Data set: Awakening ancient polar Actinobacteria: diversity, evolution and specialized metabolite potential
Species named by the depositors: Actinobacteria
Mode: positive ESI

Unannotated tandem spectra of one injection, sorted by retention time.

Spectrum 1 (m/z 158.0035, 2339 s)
moz: [52.9782, 55.9248, 60.9424, 73.9114, 78.9971, 81.8864, 89.9949, 97.0076, 102.0106, 104.9452, 106.9920, 110.0830, 125.0025, 125.9100, 128.9504, 130.0080, 138.1835, 148.0185, 158.0033]
rel: [51, 57, 64, 64, 283, 61, 96, 999, 58, 64, 659, 69, 917, 70, 173, 82, 64, 135, 105]

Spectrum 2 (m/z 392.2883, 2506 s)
moz: [102.0945, 149.0234, 167.0342, 198.1488, 207.7574, 279.1585, 284.0653, 329.8030, 376.2643, 389.7135, 389.7963, 389.8162]
rel: [72, 999, 179, 75, 139, 135, 292, 94, 75, 72, 143, 76]

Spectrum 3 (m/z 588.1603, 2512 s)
moz: [207.7531, 207.7641, 207.8505, 240.2944, 243.2167, 257.2840, 284.0658, 291.8930, 329.8176, 332.3743, 389.7415, 389.7661, 389.7917, 395.4296, 418.6830, 448.9192, 467.0830, 468.0847, 472.6504, 535.3969, 537.7742, 569.6528]
rel: [170, 322, 66, 38, 41, 62, 191, 45, 66, 44, 61, 103, 60, 38, 47, 68, 999, 97, 51, 44, 55, 44]

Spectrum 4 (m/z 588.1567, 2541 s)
moz: [155.9798, 167.1371, 184.2391, 207.8119, 243.0331, 266.0603, 274.3439, 284.0662, 299.9641, 346.0949, 389.7508, 389.7853, 425.8698, 448.9624, 467.0829, 547.0731, 573.6803, 576.1326]
rel: [58, 50, 57, 78, 61, 55, 88, 209, 65, 63, 131, 140, 62, 82, 999, 64, 67, 60]

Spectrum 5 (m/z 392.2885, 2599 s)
moz: [125.0260, 149.0234, 150.0276, 150.1515, 162.1040, 167.0341, 172.9900, 178.8154, 194.0369, 198.2143, 207.8275, 233.8306, 249.9676, 254.8098, 257.3091, 274.3448, 279.0218, 279.0566, 279.1588, 284.0658, 301.0040, 329.8290, 344.9325, 346.7226, 349.7060, 389.7542, 389.7797]
rel: [57, 999, 79, 64, 59, 215, 55, 66, 65, 61, 76, 60, 74, 73, 74, 83, 61, 55, 174, 249, 63, 81, 68, 61, 63, 129, 110]

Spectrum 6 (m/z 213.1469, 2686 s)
moz: [65.9966, 84.9598, 109.8676, 120.8359, 125.9069, 125.9863, 143.9968, 148.8787, 162.0074, 167.0128, 170.8954, 185.0231, 185.1646]
rel: [28, 77, 27, 27, 41, 999, 955, 31, 180, 173, 29, 87, 34]
